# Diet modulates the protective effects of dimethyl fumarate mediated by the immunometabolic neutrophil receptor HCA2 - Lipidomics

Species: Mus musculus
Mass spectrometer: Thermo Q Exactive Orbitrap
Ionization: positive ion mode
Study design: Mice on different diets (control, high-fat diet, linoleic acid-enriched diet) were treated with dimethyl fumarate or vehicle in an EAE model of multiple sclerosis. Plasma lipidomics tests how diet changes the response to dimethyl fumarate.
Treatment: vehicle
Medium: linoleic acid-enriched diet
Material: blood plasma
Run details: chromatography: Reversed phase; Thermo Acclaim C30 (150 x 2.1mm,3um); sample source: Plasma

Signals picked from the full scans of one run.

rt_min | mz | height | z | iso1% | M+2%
19.25 | 815.674 | 2.5e5 | - | - | -
19.25 | 430.914 | 2.2e5 | - | - | -
19.25 | 900.741 | 2.2e5 | 1 | 78 | -
19.27 | 783.649 | 1.8e6 | 1 | 52 | 14
19.27 | 735.570 | 1.2e6 | 1 | 54 | 18
19.27 | 923.711 | 8.9e5 | 1 | 67 | -
19.27 | 809.664 | 6.7e5 | 1 | 55 | 14
19.27 | 913.670 | 2.6e5 | 1 | 63 | -
19.33 | 800.747 | 4.9e5 | 1 | 53 | -
19.33 | 969.839 | 4.8e5 | - | - | -
19.33 | 995.857 | 3.9e5 | 1 | 59 | 20
19.33 | 778.766 | 3.5e5 | 1 | 58 | -
19.33 | 1042.865 | 3.4e5 | 1 | 72 | -
19.33 | 920.765 | 2.4e5 | - | - | -
19.35 | 1016.849 | 3.7e5 | 1 | 72 | -
19.35 | 826.762 | 2.7e5 | 1 | 57 | 23
19.38 | 847.679 | 1.1e7 | 1 | 58 | 18
19.38 | 863.653 | 1.2e6 | - | - | -
19.38 | 838.640 | 7.9e5 | - | - | -
19.38 | 1291.407 | 7.4e5 | 1 | 105 | -
19.38 | 1424.392 | 6.8e5 | 1 | 117 | -
19.38 | 1428.390 | 5.4e5 | - | - | -
19.41 | 887.730 | 3.3e6 | 1 | 57 | -
19.41 | 913.745 | 6.9e5 | - | - | -
19.46 | 882.775 | 4.0e6 | 1 | 69 | -
19.46 | 1571.320 | 2.3e6 | - | - | -
19.46 | 908.791 | 9.8e5 | - | - | -
19.50 | 787.619 | 8.7e6 | 1 | 66 | 27
19.50 | 1524.314 | 5.8e6 | 1 | 15 | -
19.50 | 839.632 | 4.5e6 | 1 | 46 | -
19.50 | 1563.279 | 3.6e6 | 1 | 39 | -
19.50 | 808.713 | 2.8e6 | 1 | 39 | -
19.50 | 807.717 | 2.8e6 | - | - | -
19.50 | 1510.260 | 2.7e6 | 1 | 112 | 71
19.50 | 1596.326 | 1.6e6 | - | - | -
19.50 | 975.606 | 1.5e6 | - | - | -
19.50 | 1588.293 | 1.3e6 | - | - | -
19.50 | 804.706 | 9.8e5 | - | - | -
19.50 | 1043.595 | 8.9e5 | - | - | -
19.50 | 370.354 | 7.9e5 | - | - | -
19.54 | 766.618 | 1.1e7 | 1 | 55 | -
19.54 | 749.664 | 7.7e6 | 1 | 46 | 20
19.54 | 761.604 | 6.5e6 | 1 | 67 | 30
19.54 | 781.702 | 3.8e6 | 1 | 63 | -
19.54 | 1536.273 | 2.2e6 | 1 | 129 | 75
19.54 | 1562.278 | 1.4e6 | - | - | -
19.54 | 830.605 | 1.2e6 | - | - | -
19.54 | 912.763 | 7.8e5 | - | - | -
19.54 | 1590.299 | 7.1e5 | - | - | -
19.58 | 577.518 | 1.3e7 | 1 | 32 | -
19.58 | 603.533 | 3.3e6 | 1 | 59 | -
19.58 | 706.612 | 2.5e6 | - | - | -
19.58 | 1484.244 | 2.4e6 | 1 | 105 | 66
19.58 | 369.350 | 1.5e6 | - | - | -
19.58 | 918.755 | 1.4e6 | 1 | 70 | -
19.58 | 1429.251 | 1.4e6 | - | - | -
19.58 | 1017.580 | 1.1e6 | - | - | -
19.58 | 663.453 | 1.0e6 | - | - | -
19.58 | 938.779 | 9.0e5 | - | - | -
19.58 | 1461.228 | 7.8e5 | - | - | -
19.62 | 552.506 | 2.8e6 | - | - | -
19.62 | 944.768 | 2.6e6 | 1 | 77 | -
19.62 | 775.680 | 2.3e6 | 1 | 60 | -
19.62 | 711.568 | 1.5e6 | 1 | 54 | -
19.62 | 949.593 | 1.2e6 | - | - | -
19.62 | 1435.211 | 1.1e6 | - | - | -
19.65 | 1567.377 | 9.1e6 | 1 | 100 | 64
19.65 | 1593.393 | 4.7e6 | - | - | -
19.65 | 573.486 | 3.5e6 | 1 | 48 | -
19.65 | 1595.400 | 2.6e6 | 1 | 42 | -
19.65 | 802.697 | 1.9e6 | - | - | -
19.65 | 1619.408 | 1.2e6 | 1 | 105 | 83
19.65 | 891.663 | 1.2e6 | 1 | 51 | -
19.65 | 830.721 | 1.1e6 | - | - | -
19.65 | 860.741 | 9.5e5 | 1 | 54 | -
19.65 | 859.750 | 9.3e5 | - | - | -
19.65 | 918.809 | 8.1e5 | - | - | -
19.65 | 1001.624 | 8.0e5 | - | - | -
19.65 | 1158.902 | 6.4e5 | - | - | -
19.65 | 1597.334 | 6.4e5 | - | - | -
19.65 | 1488.250 | 4.0e5 | - | - | -
19.69 | 1598.349 | 1.1e7 | 1 | 114 | 69
19.69 | 1624.365 | 4.8e6 | 1 | 99 | 57
19.69 | 813.636 | 4.1e6 | 1 | 73 | 22
19.69 | 839.652 | 3.2e6 | 1 | 56 | 20
19.69 | 834.726 | 1.5e6 | - | - | -
19.69 | 1648.365 | 1.0e6 | 1 | 85 | -
19.69 | 1622.340 | 1.0e6 | - | - | -
19.69 | 1499.407 | 1.0e6 | 1 | 118 | 82
19.69 | 914.779 | 9.8e5 | - | - | -
19.69 | 1498.407 | 6.6e5 | - | - | -
19.69 | 882.639 | 5.1e5 | - | - | -
19.69 | 1482.287 | 4.0e5 | - | - | -
19.73 | 880.716 | 4.5e6 | 1 | 65 | -
19.73 | 863.690 | 3.5e6 | 1 | 67 | -
19.73 | 886.675 | 2.1e6 | - | - | -
19.73 | 1650.377 | 1.7e6 | 1 | 98 | -
19.73 | 940.796 | 7.8e5 | 1 | 64 | -
19.73 | 1366.421 | 7.7e5 | 1 | 113 | -
19.73 | 1674.381 | 7.0e5 | 1 | 124 | -
19.73 | 1160.917 | 4.1e5 | 1 | 93 | -
19.73 | 1124.918 | 3.8e5 | - | - | -
19.73 | 1469.022 | 3.1e5 | - | - | -
19.77 | 970.785 | 3.9e6 | 1 | 75 | -
19.77 | 975.740 | 1.7e6 | 1 | 72 | -
19.77 | 545.456 | 1.1e6 | 1 | 40 | -
19.77 | 892.794 | 9.5e5 | 1 | 59 | -
19.77 | 1534.321 | 4.8e5 | - | - | -
19.77 | 716.878 | 2.3e5 | - | - | -
19.77 | 430.913 | 2.2e5 | - | - | -
19.79 | 1134.902 | 1.2e6 | 1 | 71 | 32
19.79 | 661.610 | 7.5e5 | - | - | -
19.79 | 856.738 | 7.2e5 | 1 | 66 | -
19.79 | 949.725 | 6.1e5 | 1 | 64 | -
19.79 | 1700.396 | 4.5e5 | 1 | 143 | -
19.79 | 835.677 | 3.0e5 | - | - | -
19.84 | 866.779 | 6.4e5 | 1 | 53 | -
19.84 | 724.681 | 3.8e5 | - | - | -
19.84 | 861.694 | 2.8e5 | 1 | 61 | -
19.89 | 899.709 | 1.2e7 | 1 | 66 | -
19.89 | 785.663 | 1.0e7 | 1 | 51 | 14
19.89 | 873.694 | 7.1e6 | 1 | 58 | -
19.89 | 687.568 | 3.2e6 | 1 | 46 | -
19.89 | 563.503 | 1.7e6 | 1 | 44 | -
19.89 | 509.456 | 1.6e6 | 1 | 36 | -
19.89 | 682.613 | 1.5e6 | 1 | 49 | 20
19.89 | 915.684 | 1.1e6 | 1 | 60 | 36
19.89 | 852.776 | 8.4e5 | 1 | 53 | -
19.89 | 729.637 | 7.0e5 | 1 | 52 | -
19.89 | 1560.334 | 6.1e5 | 1 | 109 | 59
19.89 | 801.637 | 5.7e5 | - | - | -
19.89 | 889.667 | 5.6e5 | 1 | 64 | -
19.89 | 1464.254 | 4.8e5 | 1 | 98 | -
19.89 | 589.518 | 4.5e5 | - | - | -
19.89 | 919.733 | 4.0e5 | - | - | -
19.89 | 1663.387 | 4.0e5 | 1 | 112 | -
19.89 | 924.775 | 3.3e5 | - | - | -
19.89 | 1509.309 | 3.0e5 | - | - | -
19.89 | 936.776 | 2.6e5 | - | - | -
19.89 | 1536.330 | 2.4e5 | - | - | -
19.89 | 1438.239 | 2.4e5 | - | - | -
19.89 | 808.584 | 2.3e5 | - | - | -
19.89 | 623.503 | 2.1e5 | - | - | -
19.93 | 806.723 | 9.8e6 | 1 | 53 | -
19.93 | 925.725 | 9.6e6 | 1 | 66 | -
19.93 | 759.647 | 9.3e6 | 1 | 49 | 13
19.93 | 811.678 | 4.6e6 | 1 | 56 | 19
19.93 | 703.621 | 3.2e6 | 1 | 54 | 14
19.93 | 537.488 | 2.7e6 | 1 | 29 | -
19.93 | 689.584 | 2.5e6 | - | - | -
19.93 | 1070.893 | 2.4e6 | 1 | 79 | 24
19.93 | 1048.912 | 1.6e6 | - | - | -
19.93 | 698.665 | 1.4e6 | 1 | 54 | -
19.93 | 481.425 | 1.3e6 | - | - | -
19.93 | 663.568 | 1.3e6 | 1 | 53 | -
19.93 | 1574.432 | 1.2e6 | - | - | -
19.93 | 535.472 | 1.1e6 | 1 | 38 | -
19.93 | 890.780 | 1.1e6 | 1 | 60 | -
19.93 | 882.755 | 1.0e6 | 1 | 66 | -
19.93 | 1516.285 | 9.1e5 | 1 | 98 | -
19.93 | 1490.270 | 8.8e5 | 1 | 98 | 57
19.93 | 1586.352 | 8.8e5 | 1 | 128 | 74
19.93 | 1612.367 | 8.8e5 | 1 | 120 | 62
19.93 | 1638.381 | 8.6e5 | 1 | 70 | 45
19.93 | 827.714 | 8.6e5 | - | - | -
19.93 | 507.441 | 8.5e5 | - | - | -
19.93 | 1576.431 | 8.3e5 | - | - | -
19.93 | 1426.241 | 8.2e5 | - | - | -
19.93 | 941.701 | 8.0e5 | 1 | 72 | -
19.93 | 1030.901 | 7.9e5 | 1 | 76 | -
19.93 | 812.785 | 6.9e5 | - | - | -
19.93 | 481.461 | 6.6e5 | - | - | -
19.93 | 1726.410 | 6.5e5 | 1 | 89 | -
19.93 | 786.768 | 5.6e5 | 1 | 52 | -
19.93 | 826.761 | 5.3e5 | 1 | 58 | -
19.93 | 775.622 | 5.2e5 | - | - | -
19.93 | 886.758 | 5.1e5 | 1 | 43 | -
19.93 | 1542.299 | 4.5e5 | 1 | 69 | -
19.93 | 370.354 | 4.4e5 | - | - | -
19.93 | 561.487 | 4.3e5 | 1 | 48 | -
19.93 | 887.710 | 4.2e5 | 1 | 63 | -
19.93 | 1515.276 | 4.1e5 | - | - | -
19.93 | 1540.286 | 3.8e5 | - | - | -
19.93 | 1567.306 | 3.8e5 | - | - | -
19.93 | 1531.328 | 3.7e5 | - | - | -
19.93 | 830.796 | 3.5e5 | - | - | -
19.93 | 966.813 | 3.4e5 | - | - | -
19.93 | 787.604 | 3.3e5 | - | - | -
19.93 | 838.748 | 3.1e5 | - | - | -
19.93 | 844.655 | 3.1e5 | - | - | -
19.93 | 782.568 | 3.0e5 | - | - | -
19.93 | 945.751 | 3.0e5 | - | - | -
19.93 | 804.781 | 3.0e5 | - | - | -
19.93 | 649.519 | 2.6e5 | - | - | -
19.93 | 1489.258 | 2.4e5 | - | - | -
19.93 | 827.653 | 2.4e5 | - | - | -
19.93 | 844.672 | 2.2e5 | - | - | -
19.98 | 832.738 | 4.2e6 | 1 | 59 | -
19.98 | 837.694 | 2.3e6 | 1 | 48 | 19
19.98 | 865.667 | 1.8e6 | 1 | 55 | -
